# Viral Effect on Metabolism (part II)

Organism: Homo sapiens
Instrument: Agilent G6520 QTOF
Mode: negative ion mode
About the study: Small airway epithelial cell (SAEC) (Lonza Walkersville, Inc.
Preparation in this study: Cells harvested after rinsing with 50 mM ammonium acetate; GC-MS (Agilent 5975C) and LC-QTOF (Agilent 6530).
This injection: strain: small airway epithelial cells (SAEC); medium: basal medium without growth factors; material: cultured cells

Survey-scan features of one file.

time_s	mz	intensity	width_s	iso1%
1658	271.081	2.8e3	101	-
1658	168.966	1.2e3	7	-
1659	262.075	2.1e3	63	-
1659	391.244	1.9e3	46	-
1659	474.278	1.3e3	8	-
1660	418.251	1.7e3	87	-
1660	445.272	1.1e3	11	-
1661	171.103	1.3e3	109	-
1661	194.057	1.3e3	28	-
1662	489.289	1.6e3	12	-
1662	446.274	1.3e3	24	-
1662	624.400	1.3e3	48	-
1662	194.980	1.1e3	28	-
1662	514.674	1.1e3	28	-
1663	215.036	1.3e3	67	-
1664	489.295	1.6e3	16	-
1664	334.142	1.3e3	4	-
1665	356.994	1.2e3	24	-
1665	234.051	1.1e3	15	-
1666	344.997	2.1e3	6	-
1666	210.924	1.5e3	6	-
1666	418.254	1.5e3	14	-
1669	171.139	2.6e3	222	-
1669	176.929	1.2e3	61	-
1669	564.340	1.1e3	21	-
1670	345.002	2.0e3	7	-
1670	116.999	1.8e3	177	-
1670	419.263	1.2e3	7	-
1670	462.275	1.1e3	7	-
1672	194.985	1.2e3	14	-
1673	356.996	1.2e3	21	-
1674	263.043	1.8e3	7	-
1674	369.100	1.3e3	13	-
1675	291.101	1.9e3	39	-
1675	365.237	1.6e3	19	-
1676	318.148	2.0e3	193	-
1676	445.282	1.2e3	20	-
1677	237.091	1.3e3	49	-
1677	288.910	1.1e3	8	-
1677	364.236	1.1e3	25	-
1678	309.006	1.1e3	42	-
1679	369.102	1.2e3	68	-
1680	334.143	1.5e3	74	-
1681	365.109	2.2e3	222	-
1681	487.282	1.2e3	17	-
1682	255.023	1.9e3	95	-
1682	592.331	1.2e3	75	-
1682	372.111	1.2e3	88	-
1683	261.059	1.4e3	97	-
1683	446.272	1.2e3	32	-
1683	352.086	1.1e3	14	-
1684	326.021	1.2e3	20	-
1686	191.021	2.4e3	146	-
1686	417.268	1.4e3	34	-
1686	248.049	1.3e3	20	-
1686	583.347	1.1e3	59	-
1687	277.056	1.4e3	6	-
1688	694.956	2.1e3	194	-
1688	310.902	1.7e3	52	-
1688	316.060	1.2e3	13	-
1689	255.023	1.5e3	21	-
1691	210.920	1.7e3	34	-
1691	145.034	1.1e3	87	-
1692	233.923	1.5e3	23	-
1694	414.253	2.1e3	108	-
1694	408.280	1.7e3	38	-
1695	476.325	1.6e3	34	-
1696	391.247	1.4e3	6	-
1696	234.050	1.2e3	28	-
1697	215.037	1.5e3	46	-
1700	345.000	2.0e3	13	-
1700	463.288	1.6e3	19	-
1700	276.051	1.3e3	59	-
1700	352.091	1.1e3	56	-
1701	365.240	1.3e3	6	-
1701	474.281	1.1e3	29	-
1702	391.240	1.6e3	12	-
1703	286.048	1.6e3	43	-
1703	116.073	1.5e3	36	-
1703	287.045	1.1e3	66	-
1703	356.996	1.1e3	33	-
1704	255.027	1.5e3	21	-
1704	263.101	1.3e3	18	-
1705	254.025	1.2e3	9	-
1705	383.123	1.2e3	7	-
1706	194.980	1.3e3	7	-
1707	446.269	1.1e3	11	-
1709	489.295	1.2e3	10	-
1710	434.292	2.5e3	9	-
1710	337.235	1.9e3	157	26
1710	583.337	1.1e3	15	-
1710	377.188	1.1e3	7	-
1711	248.050	1.6e3	33	-
1711	347.009	1.3e3	18	-
1712	263.104	1.4e3	16	-
1712	237.092	1.3e3	30	-
1712	194.984	1.1e3	14	-
1713	940.001	2.3e3	134	-
1713	325.185	1.3e3	139	-
1713	183.007	1.2e3	57	-
1713	487.279	1.1e3	33	-
1714	307.010	1.9e3	18	-
1714	195.037	1.5e3	22	-
1714	397.137	1.2e3	117	-
1716	344.998	1.7e3	21	-
1716	234.049	1.2e3	18	-
1717	307.013	1.9e3	106	-
1718	310.901	1.2e3	14	-
1720	352.036	2.1e3	79	-
1721	417.266	1.1e3	40	-
1722	327.016	2.4e3	203	-
1723	210.923	1.5e3	52	-
1723	326.021	1.3e3	37	-
1724	180.993	2.3e3	134	-
1724	310.904	1.4e3	24	-
1725	383.119	1.5e3	116	-
1726	194.057	1.3e3	57	-
1727	289.119	1.1e3	21	-
1727	234.048	1.1e3	4	-
1729	352.035	1.9e3	8	-
1729	446.270	1.1e3	12	-
1731	435.283	1.4e3	8	-
1731	276.049	1.3e3	32	-
1731	352.090	1.1e3	28	-
1732	195.034	1.4e3	7	-
1733	263.103	1.3e3	9	-
1733	237.090	1.3e3	32	-
1733	269.247	1.2e3	57	-
1734	297.152	1.3e3	73	-
1734	311.170	1.2e3	97	-
1736	286.102	2.3e3	152	-
1736	341.027	1.7e3	40	-
1736	234.050	1.3e3	31	-
1736	609.363	1.2e3	8	-
1736	489.296	1.1e3	26	-
1737	609.355	1.5e3	110	-
1738	220.065	2.0e3	119	-
1738	237.093	1.4e3	9	-
1739	195.037	1.7e3	14	-
1741	564.342	1.1e3	68	-
1744	366.053	1.4e3	155	-
1744	418.252	1.3e3	10	-
1744	326.022	1.1e3	38	-
1745	215.035	1.7e3	31	-
1746	391.243	1.5e3	40	-
1747	263.044	2.0e3	11	-
1748	262.074	1.8e3	108	-
1748	365.246	1.4e3	10	-
1749	286.912	2.0e3	190	-
1749	780.028	1.3e3	350	-
1750	341.032	1.4e3	7	-
1750	881.024	1.3e3	103	-
1751	334.145	1.4e3	27	-
1752	307.009	1.9e3	9	-
1752	341.029	1.6e3	77	-
1752	263.100	1.4e3	13	-
1753	143.108	2.4e3	144	-
1755	275.106	2.9e3	224	-
1757	286.048	1.5e3	86	-
1757	310.902	1.4e3	40	-
1758	261.057	1.8e3	48	-
1758	435.276	1.3e3	29	-
1759	291.102	1.8e3	76	-
1759	418.250	1.3e3	63	-
1760	391.240	1.3e3	49	-
1762	254.022	1.5e3	24	-
1762	266.152	1.2e3	6	-
1764	365.249	1.2e3	9	-
1765	345.088	2.1e3	185	-
1765	352.037	2.0e3	75	-
1765	263.101	1.4e3	8	-
1765	352.090	1.3e3	55	-
1766	263.041	2.6e3	17	-
1766	261.058	1.3e3	6	-
1767	339.034	3.4e3	199	-
1767	234.049	1.6e3	65	-
1767	334.143	1.4e3	59	-
1768	220.067	1.7e3	8	-
1768	361.190	1.2e3	69	-
1770	230.990	3.6e3	61	-
1770	269.043	1.3e3	36	-
1770	269.249	1.2e3	13	-
1773	402.995	1.1e3	68	-
1774	205.054	2.6e3	225	-
1774	263.040	2.2e3	4	-
1775	194.985	1.2e3	40	-
1776	156.952	1.5e3	23	-
1776	326.020	1.1e3	48	-
1776	194.058	1.1e3	11	-
1777	397.135	1.3e3	38	-
1778	132.997	1.9e3	59	-
1778	316.064	1.2e3	74	-
1778	233.923	1.1e3	14	-
1780	180.992	2.6e3	53	-
1780	215.036	2.2e3	54	-
1780	276.049	1.2e3	59	-
1782	365.248	1.2e3	9	-
1783	286.044	1.2e3	7	-
1785	255.026	2.1e3	123	-
1788	307.012	2.2e3	93	-
